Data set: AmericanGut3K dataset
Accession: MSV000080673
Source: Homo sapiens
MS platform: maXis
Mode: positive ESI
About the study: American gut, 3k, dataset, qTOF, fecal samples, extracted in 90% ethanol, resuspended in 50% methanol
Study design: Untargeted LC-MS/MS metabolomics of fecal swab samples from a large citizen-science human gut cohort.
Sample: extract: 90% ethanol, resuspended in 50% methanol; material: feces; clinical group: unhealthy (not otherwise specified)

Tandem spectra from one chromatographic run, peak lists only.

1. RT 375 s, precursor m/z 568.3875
m/z 554.400 4, 553.394 19, 228.204 13, 227.201 100, 133.086 7, 89.059 5

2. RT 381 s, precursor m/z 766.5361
m/z 766.531 100, 764.452 5, 763.416 7, 750.503 4, 749.505 16, 685.381 4, 347.160 2, 335.258 3, 317.246 3, 292.233 4, 291.233 20, 273.220 3, 265.167 2, 253.149 2, 247.206 17, 219.205 2, 219.122 2, 191.105 2, 177.110 5, 165.090 6, 163.114 3, 134.092 3, 133.085 26, 123.078 3, 121.062 3, 103.036 5, 89.059 19, 87.044 7

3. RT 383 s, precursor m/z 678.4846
m/z 678.479 100, 675.909 2, 675.369 3, 662.455 4, 661.452 19, 362.272 2, 362.230 2, 292.235 3, 291.232 14, 265.158 2, 257.224 3, 248.207 5, 247.205 15, 221.134 2, 177.115 11, 175.098 2, 163.150 2, 149.097 2, 147.081 3, 135.112 2, 135.079 2, 133.087 21, 121.064 3, 107.073 2, 103.041 2, 90.064 2, 89.059 16, 85.102 3

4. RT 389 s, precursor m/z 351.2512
m/z 351.249 100, 349.268 3, 349.178 11, 333.303 6, 333.076 4, 331.256 6, 323.129 5, 306.189 6, 293.202 10, 179.144 10, 165.091 6, 152.152 6, 151.093 5, 119.085 5, 113.080 5, 101.058 7, 89.059 6

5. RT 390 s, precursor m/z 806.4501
m/z 806.452 100, 804.491 41, 804.034 19, 751.385 90, 749.431 31, 731.407 32, 730.406 40, 729.409 90, 691.371 21, 631.345 25, 511.304 28, 490.323 29, 489.323 44, 429.301 19, 369.282 28, 367.304 20, 310.261 20, 309.259 51, 253.197 33, 178.116 37, 173.129 24, 171.118 34, 169.101 28, 159.119 21, 145.102 26, 135.118 34, 133.085 21, 89.059 20

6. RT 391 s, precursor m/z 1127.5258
m/z 1127.527 100, 1125.541 44, 1125.417 4, 1124.622 4, 1123.559 12, 1068.494 11, 1067.525 9, 1067.484 12, 1066.521 4, 1065.519 8, 1009.463 4, 1007.488 7, 948.473 5, 947.500 5, 945.474 4, 888.434 5, 887.440 9, 885.472 4, 885.396 4, 828.423 5, 767.401 6, 290.204 4, 231.119 4, 197.130 5, 193.099 4, 163.111 5, 147.120 5, 83.088 4

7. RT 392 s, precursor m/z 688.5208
m/z 688.527 100, 686.971 13, 686.431 19, 685.474 21, 685.415 17, 676.965 17, 675.465 15, 592.020 16, 589.440 17, 499.284 11, 493.315 15, 491.311 12, 393.194 11, 375.252 20, 359.263 10, 331.162 11, 311.208 12, 277.215 11, 265.158 28, 242.286 14, 221.176 13, 191.074 12, 177.113 21, 141.058 11, 133.086 45, 103.031 10, 89.060 50, 85.102 22

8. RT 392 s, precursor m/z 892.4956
m/z 892.486 100, 890.601 64, 890.528 48, 837.427 95, 835.457 85, 816.438 44, 815.446 90, 777.406 69, 755.433 34, 717.380 62, 657.356 61, 597.341 56, 537.317 40, 477.295 43, 455.314 61, 393.318 35, 335.275 51, 223.146 34, 213.163 41, 199.150 71, 189.170 35, 187.145 41, 185.129 43, 183.117 52, 161.135 84, 143.086 46, 135.113 38, 131.085 57

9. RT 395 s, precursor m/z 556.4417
m/z 556.445 100, 554.288 18, 553.299 37, 540.405 9, 539.417 50, 499.298 11, 493.307 11, 493.153 9, 376.289 9, 371.238 10, 331.227 9, 319.268 12, 317.241 14, 305.242 11, 293.061 9, 287.163 9, 257.219 17, 235.792 10, 221.145 20, 209.109 16, 177.116 26, 173.136 10, 168.104 16, 133.087 47, 131.081 9, 123.118 18, 89.058 38, 83.083 16

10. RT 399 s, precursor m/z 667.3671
m/z 667.366 100, 665.400 14, 664.467 6, 664.390 5, 608.352 11, 607.347 16, 605.370 8, 548.354 4, 547.323 20, 545.348 7, 536.359 4, 526.375 3, 488.305 4, 487.300 12, 427.286 9, 373.239 8, 365.299 4, 343.222 4, 329.162 4, 321.236 4, 255.227 4, 232.136 4, 191.180 4, 175.149 4, 159.105 3, 133.095 3, 105.071 4, 89.060 5

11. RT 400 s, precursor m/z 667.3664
m/z 667.364 100, 665.384 35, 664.452 4, 664.411 5, 608.356 13, 607.340 14, 606.894 4, 605.361 6, 568.248 3, 548.329 8, 547.323 18, 487.311 6, 427.285 5, 425.317 3, 375.209 3, 373.244 4, 369.224 3, 367.262 7, 344.231 4, 325.269 4, 301.853 3, 286.259 3, 285.260 6, 177.112 3, 171.116 3, 131.076 6, 123.116 3, 89.057 5

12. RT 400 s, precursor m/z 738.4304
m/z 738.431 100, 736.529 15, 736.455 6, 736.366 8, 735.449 8, 678.338 5, 677.365 18, 617.326 10, 541.308 11, 307.264 5, 283.175 7, 279.124 6, 239.095 20, 227.180 9, 221.085 6, 210.117 6, 195.048 7, 191.070 8, 177.108 9, 171.120 7, 147.048 34, 145.110 6, 136.093 6, 135.114 6, 133.087 11, 117.072 5, 89.059 14, 81.073 7

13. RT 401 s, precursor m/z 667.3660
m/z 667.368 100, 665.388 35, 664.457 3, 664.431 3, 664.380 6, 656.380 2, 608.350 7, 607.351 15, 606.369 3, 605.370 4, 547.328 11, 547.287 2, 545.341 3, 527.345 3, 488.308 3, 487.298 4, 428.279 3, 427.279 4, 333.189 2, 331.188 2, 307.265 2, 283.254 2, 221.141 2, 187.146 3, 175.145 4, 161.130 2, 133.085 4, 89.059 4

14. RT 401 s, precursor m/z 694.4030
m/z 694.400 100, 692.470 8, 692.437 8, 692.359 7, 691.454 19, 637.357 7, 611.339 9, 517.324 12, 498.282 10, 497.288 13, 455.358 7, 414.767 7, 379.255 12, 239.089 17, 235.097 8, 227.198 7, 221.142 7, 191.073 38, 189.093 20, 177.112 12, 175.115 7, 147.049 78, 145.065 17, 133.085 24, 121.068 9, 101.065 9, 89.059 12, 80.055 8

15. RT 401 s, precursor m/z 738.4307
m/z 738.433 100, 736.494 12, 735.837 13, 735.481 13, 735.434 13, 677.352 10, 618.346 6, 617.320 9, 557.300 8, 554.003 6, 553.553 7, 541.312 31, 497.289 7, 425.111 7, 271.178 7, 239.093 7, 221.083 10, 191.075 12, 177.111 8, 169.099 7, 149.098 8, 148.053 10, 147.049 51, 133.087 21, 130.075 8, 113.060 8, 89.059 24, 87.042 25

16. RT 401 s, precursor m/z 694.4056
m/z 694.408 100, 692.479 17, 692.431 6, 691.428 5, 678.385 6, 637.369 5, 559.300 5, 499.262 5, 498.282 13, 497.279 32, 455.235 5, 379.242 4, 371.195 5, 343.225 5, 279.120 5, 277.171 5, 239.100 6, 235.109 4, 191.073 16, 177.113 10, 161.099 6, 159.099 4, 147.048 32, 145.067 5, 133.087 9, 118.087 5, 89.059 7, 87.043 4

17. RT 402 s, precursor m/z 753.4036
m/z 753.404 100, 751.496 6, 751.425 31, 750.463 4, 750.406 4, 750.174 6, 749.457 4, 744.495 6, 695.397 3, 694.386 14, 693.383 25, 692.398 5, 691.402 8, 635.379 4, 634.370 5, 633.352 10, 574.345 4, 573.344 9, 514.326 5, 513.320 12, 454.302 5, 453.299 8, 371.299 5, 331.173 5, 307.261 4, 267.123 3, 133.083 10, 89.060 3

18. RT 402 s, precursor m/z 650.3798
m/z 650.377 100, 648.485 10, 648.426 36, 647.732 10, 647.403 18, 642.465 8, 615.050 8, 593.359 10, 573.293 15, 531.336 12, 473.277 10, 454.256 21, 453.249 41, 305.158 10, 261.228 8, 246.198 9, 239.089 13, 221.087 14, 191.080 26, 177.110 11, 148.046 8, 147.047 86, 145.070 13, 133.085 35, 121.030 18, 102.068 8, 95.014 17, 89.060 18

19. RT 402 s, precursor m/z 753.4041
m/z 753.403 100, 751.821 3, 751.502 7, 751.420 17, 750.789 3, 750.513 6, 750.481 6, 749.832 2, 747.951 3, 695.458 2, 694.374 4, 693.383 11, 691.418 3, 671.391 4, 648.131 2, 633.366 2, 573.335 11, 513.345 4, 513.315 6, 511.295 3, 454.283 2, 453.334 3, 453.299 5, 343.225 3, 221.145 3, 201.170 3, 133.083 5, 89.058 6

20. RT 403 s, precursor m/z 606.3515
m/z 606.358 100, 604.431 23, 604.374 20, 603.421 13, 603.376 15, 591.790 10, 410.232 19, 409.225 65, 367.186 13, 321.236 7, 307.196 8, 239.094 42, 221.085 7, 205.194 8, 193.064 7, 191.074 23, 189.093 7, 188.104 11, 177.129 8, 177.108 9, 161.098 7, 149.054 8, 147.047 67, 145.066 17, 133.088 14, 89.057 10, 81.072 8, 77.007 10

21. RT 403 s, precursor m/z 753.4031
m/z 753.401 100, 751.534 10, 751.424 16, 751.320 4, 750.512 7, 750.452 4, 749.431 4, 695.386 4, 694.380 9, 693.383 18, 691.406 7, 635.371 4, 634.354 4, 633.360 16, 631.394 6, 573.332 9, 571.341 4, 515.332 4, 513.316 13, 454.293 4, 453.285 3, 325.271 3, 311.274 6, 177.114 3, 145.103 3, 133.103 4, 133.084 4, 89.059 3

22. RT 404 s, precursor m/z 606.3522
m/z 606.353 100, 604.388 13, 604.030 7, 603.404 11, 603.345 14, 589.317 6, 489.278 6, 410.235 9, 409.225 79, 367.176 18, 239.097 19, 235.097 12, 221.139 7, 221.084 20, 195.133 7, 191.074 17, 189.096 14, 159.102 7, 147.046 91, 146.067 14, 145.069 24, 133.087 16, 117.072 7, 113.060 7, 95.015 8, 89.060 12, 87.043 9, 77.006 16

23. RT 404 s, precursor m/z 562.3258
m/z 562.323 47, 560.355 11, 559.354 32, 543.394 15, 527.292 8, 500.326 7, 445.292 7, 439.307 15, 379.285 26, 366.204 31, 365.200 100, 319.261 8, 259.245 14, 240.091 7, 239.097 9, 235.096 13, 191.074 20, 189.093 21, 177.110 7, 149.138 9, 147.047 66, 145.067 18, 121.031 8, 117.074 7, 107.088 7, 89.061 8, 87.045 7, 79.053 7

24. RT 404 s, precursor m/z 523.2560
m/z 523.255 100, 521.351 18, 521.278 6, 520.311 5, 520.195 3, 509.420 7, 495.847 3, 458.279 3, 456.360 4, 407.317 3, 386.943 3, 343.201 3, 279.804 4, 273.187 3, 269.222 3, 255.230 5, 225.076 3, 221.117 3, 195.087 3, 189.164 3, 171.036 3, 146.120 5, 145.068 4, 136.094 3, 133.085 5, 117.093 6, 89.061 4, 85.099 3

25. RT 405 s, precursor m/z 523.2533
m/z 523.255 100, 521.348 10, 521.302 5, 521.219 2, 520.310 3, 518.311 2, 514.871 3, 509.403 4, 507.408 2, 465.245 3, 464.303 3, 439.852 2, 425.744 2, 409.104 2, 350.171 2, 341.280 2, 322.181 2, 281.208 3, 268.717 2, 262.211 3, 255.233 4, 225.056 3, 186.121 2, 175.132 4, 133.084 4, 131.075 3, 89.062 2, 81.033 2

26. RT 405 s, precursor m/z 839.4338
m/z 839.441 100, 837.593 3, 837.465 25, 836.488 4, 836.434 4, 835.537 3, 835.446 5, 781.418 4, 780.405 3, 779.423 15, 778.435 3, 720.399 3, 719.388 9, 660.381 4, 659.377 7, 599.354 12, 597.369 5, 537.352 4, 479.315 6, 397.317 3, 338.293 3, 337.285 4, 291.232 3, 247.204 3, 175.149 4, 169.102 5, 133.084 3, 131.078 3

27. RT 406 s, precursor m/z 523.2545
m/z 523.255 100, 521.340 14, 520.387 3, 512.386 3, 507.353 3, 461.243 3, 426.898 3, 410.242 4, 399.357 4, 387.173 3, 381.312 4, 358.255 3, 333.209 4, 267.196 3, 257.222 3, 255.236 5, 223.062 5, 200.096 4, 192.104 3, 176.143 4, 175.130 5, 171.010 3, 166.130 5, 135.114 5, 124.081 4, 117.089 15, 103.074 3, 89.061 6

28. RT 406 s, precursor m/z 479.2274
m/z 479.229 100, 477.324 15, 477.284 5, 476.796 9, 465.372 8, 459.360 6, 427.310 5, 420.241 10, 395.206 5, 388.216 4, 365.257 5, 361.271 5, 359.205 6, 350.182 7, 300.209 6, 255.229 12, 239.148 5, 236.099 4, 197.131 4, 191.187 5, 191.101 7, 178.130 4, 161.003 4, 149.128 5, 133.085 13, 99.103 5, 89.060 9, 85.103 6

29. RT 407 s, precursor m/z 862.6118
m/z 862.612 53, 860.542 5, 859.492 5, 256.240 11, 255.233 100, 133.085 9, 89.061 4

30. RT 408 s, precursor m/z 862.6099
m/z 862.610 72, 256.236 25, 255.231 100, 201.117 5, 177.114 6, 133.086 14, 89.060 12, 87.044 7
